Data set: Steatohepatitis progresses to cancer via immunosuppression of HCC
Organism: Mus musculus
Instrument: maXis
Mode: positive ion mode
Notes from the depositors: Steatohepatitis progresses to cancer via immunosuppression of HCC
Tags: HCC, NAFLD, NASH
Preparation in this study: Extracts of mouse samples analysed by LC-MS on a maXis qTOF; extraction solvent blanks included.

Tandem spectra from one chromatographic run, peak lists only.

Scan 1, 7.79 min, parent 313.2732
313.2723 | 1000; 97.9949 | 185; 118.1046 | 185; 121.1054 | 185; 303.0226 | 181
95.0892 | 154; 247.2457 | 150; 282.1891 | 150; 196.9373 | 145; 296.2480 | 141

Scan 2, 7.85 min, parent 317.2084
317.2087 | 1000; 303.6927 | 148; 82.0758 | 127; 275.1193 | 116; 113.0989 | 113
284.1357 | 109; 123.0877 | 106; 301.2330 | 106; 264.2677 | 102; 259.1680 | 95

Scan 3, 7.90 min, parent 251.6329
154.9375 | 1000; 136.9335 | 897; 201.1277 | 603; 123.1159 | 485; 221.1286 | 471
237.1278 | 427; 162.0427 | 353; 215.0612 | 353; 193.9623 | 338; 131.0013 | 323

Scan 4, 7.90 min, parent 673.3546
317.0615 | 1000; 207.0050 | 321; 243.0257 | 240; 173.0230 | 169; 281.0393 | 139
321.2488 | 120; 318.0714 | 94; 98.9850 | 84; 109.0308 | 73; 655.3654 | 68

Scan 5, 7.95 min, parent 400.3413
400.3394 | 1000; 85.0303 | 252; 341.2671 | 40; 299.1584 | 31; 136.9331 | 24
83.0867 | 23; 135.1157 | 22; 343.2789 | 21; 257.2455 | 19; 144.1001 | 18

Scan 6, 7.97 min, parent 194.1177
194.1148 | 1000; 135.0439 | 299; 112.0280 | 130; 131.0019 | 88; 167.0339 | 84
156.0251 | 50

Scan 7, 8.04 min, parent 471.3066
155.0103 | 1000; 229.0467 | 539; 469.2903 | 490; 173.0199 | 482; 98.9856 | 379
471.3084 | 348; 299.2932 | 121; 395.2581 | 111; 297.2753 | 84; 75.0459 | 56

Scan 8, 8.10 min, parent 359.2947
359.2986 | 1000; 121.0991 | 274; 149.1294 | 265; 341.2888 | 257; 81.0707 | 239
177.1639 | 217; 163.1436 | 183; 343.3307 | 170; 109.0997 | 161; 117.0712 | 152

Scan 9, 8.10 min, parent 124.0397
124.0400 | 1000; 122.0219 | 75

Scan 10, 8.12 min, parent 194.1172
194.1156 | 1000; 135.0451 | 450; 120.0779 | 96; 189.0294 | 61; 148.1717 | 51

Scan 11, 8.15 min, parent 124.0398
124.0399 | 1000; 124.0874 | 480; 123.0796 | 56; 123.9423 | 25

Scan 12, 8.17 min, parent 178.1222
178.1208 | 1000; 149.0130 | 210; 131.0022 | 160; 114.0614 | 153; 91.0544 | 134
148.9208 | 107; 119.0479 | 76; 166.9869 | 50

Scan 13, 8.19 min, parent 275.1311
246.9920 | 1000; 228.9783 | 902; 263.1326 | 708; 180.9103 | 611; 247.1060 | 486
198.0398 | 444; 167.1707 | 430; 174.9500 | 430; 254.1252 | 430; 258.2058 | 430

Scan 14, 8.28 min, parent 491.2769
491.2721 | 1000; 176.9917 | 262; 251.0274 | 166; 339.2824 | 125; 488.3846 | 106
401.2415 | 96; 439.5144 | 83; 155.0091 | 78; 428.2215 | 78; 331.2870 | 75

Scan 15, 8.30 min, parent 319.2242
319.2229 | 1000; 317.2130 | 293; 317.1667 | 160; 135.0399 | 101; 157.0430 | 98
184.9871 | 95; 279.1535 | 95; 93.0724 | 92; 308.1825 | 92; 316.0104 | 92

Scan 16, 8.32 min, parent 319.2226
319.2216 | 1000; 156.0386 | 167; 308.1809 | 121; 182.0049 | 106; 279.1489 | 106
285.7500 | 106; 84.9590 | 80; 317.2023 | 78; 245.1508 | 75; 141.1240 | 72

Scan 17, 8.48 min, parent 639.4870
339.2207 | 1000; 639.4890 | 990; 357.2301 | 937; 375.2401 | 357; 321.2080 | 270
358.2341 | 153; 340.2215 | 133; 376.2409 | 58; 322.2133 | 39; 359.2338 | 35

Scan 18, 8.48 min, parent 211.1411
188.1261 | 1000; 85.1040 | 660; 197.1341 | 589; 146.0750 | 404; 199.0635 | 369
136.0582 | 291; 144.0782 | 284; 177.1714 | 277; 159.0836 | 255; 127.1157 | 234

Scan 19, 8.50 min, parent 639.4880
639.4869 | 1000; 357.2309 | 947; 339.2201 | 897; 375.2414 | 464; 321.2081 | 290
340.2249 | 271; 358.2361 | 191; 376.2372 | 113; 322.2119 | 63; 341.2234 | 28

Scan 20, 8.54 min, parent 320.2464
283.2682 | 1000; 265.2618 | 609; 270.1431 | 483; 318.3022 | 460; 299.2526 | 448
179.1369 | 437; 242.0946 | 425; 308.6830 | 391; 253.1521 | 368; 302.9115 | 368

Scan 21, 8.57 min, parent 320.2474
283.2647 | 1000; 107.0915 | 579; 85.1055 | 566; 270.7307 | 513; 289.1671 | 513
318.3075 | 500; 305.2448 | 460; 83.0892 | 434; 189.1612 | 434; 258.1574 | 434

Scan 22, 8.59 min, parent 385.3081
245.1431 | 1000; 236.1531 | 946; 357.2313 | 905; 345.2361 | 878; 82.9478 | 851
133.1035 | 756; 339.2269 | 581; 249.1370 | 500; 348.3149 | 500; 208.1336 | 473

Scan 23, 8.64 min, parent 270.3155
270.3124 | 1000; 260.1297 | 65; 81.0751 | 51; 122.0280 | 47; 217.0363 | 44
225.1631 | 44; 109.1059 | 42; 164.0792 | 42; 184.1210 | 42; 250.1871 | 42

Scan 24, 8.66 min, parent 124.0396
124.0395 | 1000; 113.9673 | 39

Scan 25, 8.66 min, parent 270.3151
270.3134 | 1000; 205.0274 | 59; 149.0132 | 55; 95.0868 | 50; 133.1026 | 50
177.0043 | 50; 133.0060 | 46; 208.0556 | 46; 231.2557 | 44; 85.1043 | 42

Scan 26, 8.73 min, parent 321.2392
321.2384 | 1000; 319.2287 | 51; 305.2521 | 31; 268.1430 | 29; 207.1760 | 27
283.2711 | 24; 137.1296 | 21; 83.0842 | 21; 274.1681 | 21; 152.9555 | 18

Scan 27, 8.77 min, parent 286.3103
286.3103 | 1000; 118.9204 | 122; 242.1614 | 112; 90.9825 | 106; 215.0995 | 103
97.1035 | 83; 93.0637 | 80; 253.1164 | 80; 263.0934 | 80; 207.0659 | 77

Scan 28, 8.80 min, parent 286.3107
286.3130 | 1000; 188.8967 | 109; 174.9648 | 106; 122.0164 | 86; 239.0732 | 67
249.1822 | 64; 83.0860 | 62; 172.9364 | 62; 187.9879 | 62; 243.1402 | 62

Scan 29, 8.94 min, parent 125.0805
125.0766 | 1000; 84.9605 | 382; 102.9696 | 215

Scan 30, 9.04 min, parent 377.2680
377.2635 | 1000; 375.2829 | 243; 375.2506 | 225; 357.2743 | 220; 259.2418 | 197
95.0884 | 179; 131.0034 | 173; 335.0877 | 173; 346.1517 | 173; 167.0167 | 168

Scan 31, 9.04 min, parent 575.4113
575.4118 | 1000; 573.3732 | 74; 123.1236 | 59; 573.2980 | 57; 491.2277 | 45
572.9312 | 45; 437.3148 | 37; 573.4672 | 37; 404.3968 | 34; 135.1170 | 33

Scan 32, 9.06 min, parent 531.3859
531.3851 | 1000; 195.0030 | 63; 341.3104 | 43; 514.3495 | 36; 158.0943 | 35
452.2706 | 35; 528.4325 | 34; 392.7747 | 32; 528.2881 | 32; 528.3639 | 32

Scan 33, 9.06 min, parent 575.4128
575.4146 | 1000; 313.2669 | 180; 145.0849 | 129; 573.3870 | 121; 512.3200 | 101
557.4751 | 93; 558.3822 | 81; 380.2522 | 69; 547.4985 | 67; 573.4333 | 67

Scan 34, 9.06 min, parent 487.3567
487.3604 | 1000; 485.2832 | 172; 485.3753 | 61; 473.3549 | 49; 187.1061 | 46
484.3462 | 38; 234.0922 | 37; 249.1464 | 36; 150.0023 | 35; 321.1612 | 35

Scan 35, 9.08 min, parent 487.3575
487.3591 | 1000; 485.2829 | 179; 485.3337 | 144; 338.2334 | 46; 432.3649 | 37
466.7251 | 34; 313.2719 | 33; 333.1206 | 32; 363.1928 | 32; 256.9733 | 31

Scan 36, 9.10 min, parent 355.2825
355.2820 | 1000; 263.2358 | 704; 245.2251 | 444; 337.2698 | 341; 135.1158 | 193
123.1208 | 181; 137.1320 | 168; 339.2822 | 146; 121.1034 | 144; 133.1004 | 144

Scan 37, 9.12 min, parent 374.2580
374.2578 | 1000; 337.2047 | 309; 263.2352 | 150; 131.0017 | 135; 206.1227 | 125
149.0112 | 113; 319.1956 | 105; 197.1214 | 78; 167.0241 | 65; 355.2158 | 60

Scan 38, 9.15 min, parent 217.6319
197.1190 | 1000; 206.1249 | 691; 131.0071 | 558; 149.0125 | 479; 167.0245 | 410
177.0076 | 401; 183.1137 | 323; 166.0952 | 221; 119.0873 | 203; 169.0306 | 203

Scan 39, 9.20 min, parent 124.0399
124.0399 | 1000; 100.0294 | 35

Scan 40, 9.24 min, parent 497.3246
155.0108 | 1000; 497.3206 | 727; 229.0450 | 526; 173.0203 | 481; 98.9854 | 395
494.5620 | 198; 75.0451 | 117; 423.2866 | 110; 495.3144 | 107; 495.5685 | 102

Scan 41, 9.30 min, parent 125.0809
84.9636 | 1000; 115.9665 | 728; 80.0527 | 485

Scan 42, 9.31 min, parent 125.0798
125.0829 | 1000; 104.0051 | 245; 84.9611 | 159; 120.9799 | 152; 84.0427 | 146

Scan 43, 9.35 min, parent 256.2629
256.2623 | 1000; 184.9981 | 77; 236.1392 | 54; 246.1630 | 46; 233.0529 | 41
252.9459 | 41; 126.9549 | 40; 122.0714 | 34; 131.0077 | 33; 228.1461 | 33

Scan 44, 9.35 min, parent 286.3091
123.1244 | 1000; 278.1507 | 1000; 220.9265 | 931; 284.3112 | 862; 204.8848 | 793
81.0712 | 724; 231.9849 | 655; 257.9446 | 621; 284.8029 | 552

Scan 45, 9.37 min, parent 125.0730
125.0707 | 1000; 78.0258 | 219; 84.0445 | 211

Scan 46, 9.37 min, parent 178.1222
178.1209 | 1000; 119.0513 | 148; 167.0180 | 86; 168.0987 | 77; 149.0827 | 74
123.1243 | 62; 147.0670 | 59; 146.0468 | 47

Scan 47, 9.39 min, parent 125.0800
84.9615 | 1000; 94.0979 | 813; 102.9719 | 604; 116.9717 | 584

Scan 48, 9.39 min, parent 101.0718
101.0718 | 1000; 88.0286 | 272; 89.0018 | 88

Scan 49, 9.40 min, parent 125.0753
83.0623 | 1000; 84.9616 | 930; 113.0255 | 719; 115.9642 | 684; 107.0608 | 439
77.0863 | 246

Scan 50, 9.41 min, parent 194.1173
194.1198 | 1000; 135.0455 | 559; 93.0276 | 190; 141.0583 | 118; 134.8734 | 114
106.9985 | 99; 149.0092 | 91; 136.0426 | 80; 137.0499 | 80; 94.0299 | 53

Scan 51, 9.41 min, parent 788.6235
184.0731 | 1000; 788.6167 | 412; 185.0731 | 111; 605.5458 | 43; 785.6624 | 36
125.0012 | 32; 786.5419 | 32; 205.0850 | 28; 785.5907 | 26; 86.0985 | 24

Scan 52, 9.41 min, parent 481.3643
481.3642 | 1000; 299.0542 | 180; 223.0656 | 141; 155.0118 | 122; 478.3669 | 122
155.1108 | 100; 479.3484 | 91; 84.0896 | 89; 236.0142 | 89; 314.1075 | 86

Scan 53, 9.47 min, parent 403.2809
403.2848 | 1000; 401.2856 | 99; 81.0695 | 75; 161.0547 | 73; 320.1433 | 65
206.9985 | 60; 355.2257 | 60; 139.1163 | 54; 293.1732 | 54; 158.1008 | 52

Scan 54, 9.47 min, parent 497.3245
155.0116 | 1000; 497.3294 | 962; 494.5705 | 771; 229.0444 | 526; 173.0197 | 371
98.9872 | 333; 495.5643 | 328; 495.3523 | 199; 494.3533 | 153; 75.0468 | 134

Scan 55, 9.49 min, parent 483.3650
483.3656 | 1000; 481.3693 | 765; 355.2191 | 66; 310.3166 | 60; 456.1490 | 59
479.7670 | 57; 275.1432 | 50; 481.2561 | 50; 226.1639 | 49; 378.2485 | 48

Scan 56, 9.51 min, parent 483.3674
483.3673 | 1000; 481.3660 | 406; 223.0660 | 67; 392.0089 | 42; 313.2198 | 39
413.2865 | 38; 333.2355 | 37; 255.0634 | 35; 115.0379 | 34; 168.0407 | 33

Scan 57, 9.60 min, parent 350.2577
350.2552 | 1000; 331.2188 | 522; 313.1995 | 306; 331.2887 | 245; 131.0015 | 196
313.2729 | 180; 348.2582 | 171; 337.7345 | 163; 265.0800 | 155; 288.1835 | 139

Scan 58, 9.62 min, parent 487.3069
197.0795 | 1000; 487.3018 | 625; 485.3810 | 278; 469.2897 | 255; 198.0851 | 243
235.0950 | 220; 313.2736 | 205; 123.1263 | 201; 195.1048 | 197; 350.2509 | 197

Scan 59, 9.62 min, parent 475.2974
363.1710 | 1000; 307.1089 | 909; 475.3030 | 867; 419.2379 | 804; 251.0443 | 717
420.2394 | 264; 364.1756 | 163; 419.2003 | 148; 365.1808 | 122; 194.9781 | 118

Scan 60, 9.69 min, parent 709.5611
353.2644 | 1000; 379.2824 | 696; 354.2672 | 184; 380.2848 | 138; 355.2731 | 58
377.2668 | 55; 381.2849 | 41; 524.4763 | 38; 707.4111 | 37; 707.4791 | 31

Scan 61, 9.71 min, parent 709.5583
353.2633 | 1000; 379.2835 | 789; 354.2635 | 183; 380.2866 | 92; 707.5007 | 68
707.4631 | 63; 544.7894 | 57; 377.2659 | 54; 403.2267 | 52; 706.5232 | 52

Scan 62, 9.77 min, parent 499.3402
499.3404 | 1000; 497.2809 | 232; 140.0670 | 41; 155.0125 | 36; 497.3261 | 30
441.2161 | 21; 481.3546 | 21; 184.0774 | 20; 496.5839 | 17; 233.0943 | 16

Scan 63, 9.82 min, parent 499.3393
499.3362 | 1000; 140.0668 | 168; 497.2820 | 167; 441.2349 | 30; 453.2064 | 30
496.3124 | 30; 229.0474 | 26; 497.4193 | 25; 481.3351 | 25; 409.2351 | 24

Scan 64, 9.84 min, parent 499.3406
499.3382 | 1000; 497.2770 | 313; 140.0688 | 128; 497.3190 | 110; 497.2329 | 88
496.4174 | 53; 441.2075 | 46; 496.3076 | 42; 497.4172 | 40; 141.0735 | 37

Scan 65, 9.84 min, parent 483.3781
483.3782 | 1000; 481.3678 | 401; 481.2954 | 42; 481.5292 | 34; 290.1747 | 28
206.1137 | 23; 404.0371 | 21; 441.3553 | 21; 83.0846 | 20; 123.0457 | 20

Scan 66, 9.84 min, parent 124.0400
124.0400 | 1000; 80.0535 | 42; 113.9655 | 38; 84.0471 | 32; 79.0396 | 24

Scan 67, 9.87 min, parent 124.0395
124.0386 | 1000; 107.0588 | 46

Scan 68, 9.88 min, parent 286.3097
286.3136 | 1000; 226.2292 | 115; 113.1353 | 96; 161.0142 | 93; 96.0912 | 87
85.1018 | 81; 251.1805 | 68; 271.1969 | 68; 212.1154 | 65; 229.1674 | 50

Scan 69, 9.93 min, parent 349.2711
349.2749 | 1000; 347.2542 | 354; 211.1160 | 163; 295.1846 | 140; 150.1374 | 126
333.2661 | 121; 275.2100 | 112; 291.0225 | 112; 305.2395 | 112; 341.8153 | 112

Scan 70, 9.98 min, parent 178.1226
178.1212 | 1000; 119.0535 | 161; 154.9426 | 123; 135.0730 | 105; 109.0736 | 70
149.0583 | 54

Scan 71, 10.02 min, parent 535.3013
535.3016 | 1000; 119.0865 | 82; 533.3780 | 81; 532.4208 | 66; 533.3198 | 62
120.0899 | 55; 497.2753 | 55; 384.1155 | 54; 533.2749 | 54; 532.3677 | 46

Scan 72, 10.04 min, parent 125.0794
125.0777 | 1000; 98.0617 | 182; 81.0554 | 174; 84.9620 | 151

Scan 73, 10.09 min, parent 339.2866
339.2855 | 1000; 188.1471 | 76; 337.2756 | 74; 296.1500 | 72; 310.2463 | 64
318.2263 | 54; 199.0034 | 50; 279.2254 | 50; 303.1366 | 50; 336.7731 | 46

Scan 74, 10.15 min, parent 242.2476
242.2447 | 1000; 198.1368 | 170; 221.1677 | 139; 151.0093 | 130; 176.1252 | 130
224.1484 | 130; 223.1359 | 121; 195.1358 | 112; 205.1488 | 112; 133.0843 | 108

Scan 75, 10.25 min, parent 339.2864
339.2861 | 1000; 337.2716 | 123; 294.2214 | 13; 331.2155 | 11; 325.2695 | 10
303.7372 | 10; 337.1830 | 10; 283.2550 | 9; 337.2134 | 8; 111.0816 | 8

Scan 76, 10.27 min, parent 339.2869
339.2858 | 1000; 337.2710 | 180; 303.2417 | 26; 331.2120 | 19; 301.2076 | 15
183.1442 | 15; 303.7374 | 14; 296.1595 | 14; 337.1850 | 13; 337.1152 | 11

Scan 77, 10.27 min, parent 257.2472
257.2452 | 1000; 211.1681 | 95; 195.9554 | 92; 231.1658 | 80; 139.1125 | 77
97.1022 | 72; 103.0759 | 72; 243.1647 | 72; 123.1214 | 69; 83.0905 | 66

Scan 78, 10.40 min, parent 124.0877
124.0879 | 1000; 75.8858 | 37; 115.9659 | 34

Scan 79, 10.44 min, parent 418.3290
418.3294 | 1000; 90.0573 | 100; 381.2959 | 28; 154.0838 | 23; 151.0930 | 18
278.2914 | 15; 374.2653 | 14; 331.0002 | 13; 414.1852 | 13; 112.0331 | 13

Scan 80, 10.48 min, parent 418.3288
418.3295 | 1000; 381.2963 | 89; 90.0550 | 79; 358.2052 | 49; 86.0912 | 40
137.1355 | 40; 175.1397 | 37; 307.2343 | 36; 340.2003 | 36; 294.2299 | 32

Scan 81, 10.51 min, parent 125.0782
125.0754 | 1000; 115.9615 | 211; 116.9754 | 143; 78.0332 | 112; 84.0459 | 90

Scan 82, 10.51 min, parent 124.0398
124.0405 | 1000; 83.0635 | 36

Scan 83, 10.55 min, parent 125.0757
125.0730 | 1000; 122.0275 | 191; 115.9691 | 179; 83.0609 | 155; 84.9478 | 125
84.9608 | 125; 116.9722 | 107; 102.9472 | 95

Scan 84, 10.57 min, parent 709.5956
351.2864 | 1000; 352.2866 | 380; 381.2977 | 260; 382.3003 | 111; 349.2747 | 51
707.4816 | 42; 353.2816 | 34; 351.2034 | 29; 707.3765 | 22; 707.4117 | 22

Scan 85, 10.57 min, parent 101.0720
101.0717 | 1000; 88.0251 | 77

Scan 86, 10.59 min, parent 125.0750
115.9666 | 1000; 101.9481 | 857; 116.9714 | 857

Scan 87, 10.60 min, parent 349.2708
349.2720 | 1000; 347.2577 | 87; 137.1343 | 38; 151.0971 | 35; 200.1735 | 33
205.1990 | 30; 208.1018 | 29; 284.2246 | 24; 320.1565 | 18; 243.1265 | 15

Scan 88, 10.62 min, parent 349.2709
349.2703 | 1000; 347.3261 | 93; 347.1873 | 80; 176.0668 | 52; 210.1718 | 52
123.0826 | 48; 139.1099 | 48; 189.0386 | 48; 308.1423 | 47; 335.2744 | 47

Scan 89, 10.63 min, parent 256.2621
256.2618 | 1000; 214.1380 | 38; 195.1369 | 35; 244.1609 | 31; 238.2506 | 30
100.0719 | 24; 204.8792 | 17; 211.0941 | 13

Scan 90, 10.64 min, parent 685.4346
685.4380 | 1000; 327.2310 | 309; 353.3094 | 65; 381.3047 | 62; 683.5779 | 60
683.4838 | 57; 86.0978 | 56; 327.1933 | 54; 360.2576 | 47; 328.2289 | 41

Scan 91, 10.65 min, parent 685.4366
685.4341 | 1000; 327.2228 | 148; 328.2270 | 50; 682.4636 | 50; 381.3022 | 42
506.3599 | 34; 672.7451 | 31; 406.1534 | 30; 459.2406 | 30; 613.0269 | 28

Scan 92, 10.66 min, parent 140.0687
140.0693 | 1000; 79.0279 | 107; 126.9610 | 65

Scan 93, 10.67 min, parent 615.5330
615.5319 | 1000; 613.4453 | 273; 334.2430 | 61; 600.4651 | 51; 612.4698 | 50
612.2586 | 46; 149.1364 | 41; 108.9964 | 39; 613.3604 | 39; 243.1152 | 38

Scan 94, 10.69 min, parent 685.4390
685.4370 | 1000; 381.2980 | 66; 382.3018 | 49; 683.4662 | 47; 682.4375 | 46
362.3485 | 39; 161.1289 | 38; 445.5384 | 38; 342.2301 | 36; 379.2989 | 32

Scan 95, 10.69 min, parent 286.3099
286.3071 | 1000; 140.0708 | 86; 184.9009 | 86; 284.2851 | 83; 82.9454 | 56
184.8816 | 56; 229.0549 | 56; 268.2976 | 56; 274.2643 | 56

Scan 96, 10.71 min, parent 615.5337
615.5323 | 1000; 613.4428 | 251; 613.5208 | 117; 333.2755 | 81; 612.4332 | 59
612.5429 | 59; 335.2166 | 43; 438.8222 | 43; 359.3204 | 37; 517.3931 | 37

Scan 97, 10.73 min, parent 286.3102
286.3069 | 1000; 85.1014 | 109; 230.8438 | 60; 263.8527 | 45; 185.8880 | 41
268.2976 | 39; 279.8968 | 35

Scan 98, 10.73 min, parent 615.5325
615.5302 | 1000; 613.4481 | 230; 613.4945 | 96; 612.4034 | 69; 612.4958 | 59
334.2431 | 58; 333.2791 | 57; 289.8715 | 53; 221.1167 | 50; 613.5861 | 49

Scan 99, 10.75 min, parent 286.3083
286.3073 | 1000; 284.2849 | 124; 159.1201 | 79; 237.0733 | 69; 217.0438 | 67
85.1025 | 62; 220.8764 | 54; 215.8854 | 47; 231.8759 | 42; 248.9307 | 35

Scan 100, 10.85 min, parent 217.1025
217.1058 | 1000; 82.9499 | 118; 151.9431 | 103; 192.9654 | 103; 191.1063 | 96
123.0690 | 92; 212.9985 | 88; 194.9884 | 74; 190.9979 | 51

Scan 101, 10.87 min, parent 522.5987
522.5979 | 1000; 341.2475 | 32; 197.0282 | 29; 265.2558 | 29; 301.7401 | 28
164.0580 | 27; 187.0627 | 27; 271.0210 | 27; 321.7121 | 27; 182.0333 | 26

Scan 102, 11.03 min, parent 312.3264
312.3223 | 1000; 175.0322 | 111; 176.0675 | 93; 97.0652 | 81; 143.1085 | 81
265.2388 | 78; 215.1768 | 75; 245.0690 | 75; 203.0595 | 69; 247.8912 | 69

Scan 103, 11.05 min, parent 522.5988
522.5960 | 1000; 520.5774 | 45; 405.3188 | 36; 300.2904 | 35; 219.1198 | 32
475.3891 | 32; 167.2162 | 31; 283.2385 | 29; 392.3681 | 29; 163.1120 | 27

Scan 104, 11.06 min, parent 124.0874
124.0874 | 1000; 115.9643 | 22

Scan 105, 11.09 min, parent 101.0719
101.0710 | 1000; 98.0105 | 117; 82.0679 | 84; 84.9910 | 84; 83.0709 | 74
80.9839 | 54

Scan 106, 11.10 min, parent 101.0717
101.0707 | 1000; 97.0100 | 194; 88.0029 | 159; 98.0034 | 143

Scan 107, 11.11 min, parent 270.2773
270.2775 | 1000; 121.1036 | 143; 117.9792 | 128; 252.2776 | 109; 229.1165 | 105
259.1274 | 93; 237.8633 | 89; 131.9997 | 78; 186.9359 | 70; 143.9818 | 66

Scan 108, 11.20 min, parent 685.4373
685.4359 | 1000; 683.4757 | 55; 683.5494 | 44; 368.3148 | 42; 339.2884 | 34
683.4422 | 30; 219.0525 | 29; 608.3867 | 29; 440.2190 | 28; 149.0968 | 26

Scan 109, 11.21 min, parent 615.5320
615.5327 | 1000; 613.5240 | 76; 613.4439 | 60; 333.2799 | 34; 612.5119 | 28
305.2396 | 27; 329.2514 | 26; 301.0001 | 19; 597.4458 | 19; 613.3308 | 19

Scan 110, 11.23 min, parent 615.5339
615.5321 | 1000; 613.5128 | 89; 613.4499 | 88; 305.2449 | 21; 147.1153 | 18
612.3976 | 17; 612.5026 | 16; 319.1981 | 16; 255.1234 | 10; 232.0663 | 10

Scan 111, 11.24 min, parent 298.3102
298.3086 | 1000; 121.0858 | 118; 141.1279 | 96; 158.9611 | 96; 215.9024 | 96
258.2880 | 96; 147.0367 | 89; 279.2307 | 86; 241.0182 | 67; 125.1374 | 61

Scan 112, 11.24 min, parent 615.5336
615.5342 | 1000; 613.5158 | 70; 333.2728 | 63; 613.4481 | 51; 597.4280 | 17
259.2052 | 15; 334.2687 | 15; 612.3759 | 14; 612.4939 | 14; 166.9495 | 14

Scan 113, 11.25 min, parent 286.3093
286.3091 | 1000; 233.8923 | 266; 261.8997 | 189; 85.1011 | 151; 251.9076 | 147
216.9194 | 122; 83.0811 | 99; 117.0936 | 99; 248.1639 | 99; 194.9169 | 90

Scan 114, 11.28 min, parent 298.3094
298.3085 | 1000; 267.1312 | 83; 233.8923 | 72; 123.0837 | 70; 85.1042 | 66
184.8848 | 59; 165.1641 | 57; 255.0865 | 55; 296.1649 | 55; 279.1205 | 53

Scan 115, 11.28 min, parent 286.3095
286.3091 | 1000; 279.9085 | 131; 140.0338 | 105; 125.0941 | 95; 261.8884 | 91
211.2019 | 78; 220.8782 | 72; 229.0499 | 69; 282.9035 | 69; 167.1414 | 65

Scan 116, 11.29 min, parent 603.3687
603.3714 | 1000; 601.4420 | 117; 600.4752 | 116; 601.4678 | 109; 601.3348 | 108
425.2816 | 63; 325.1463 | 56; 495.3599 | 56; 569.4123 | 56; 101.0685 | 52

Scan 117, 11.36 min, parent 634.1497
634.1544 | 1000; 631.4488 | 135; 372.1068 | 100; 374.1047 | 92; 432.0872 | 91
631.5145 | 74; 300.0770 | 71; 301.0558 | 68; 373.0962 | 64; 374.0768 | 64

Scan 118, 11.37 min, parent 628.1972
371.0992 | 1000; 355.0694 | 942; 299.0598 | 682; 225.0436 | 650; 223.0641 | 616
445.1181 | 316; 373.0893 | 294; 285.0088 | 227; 372.0984 | 215; 356.0722 | 199
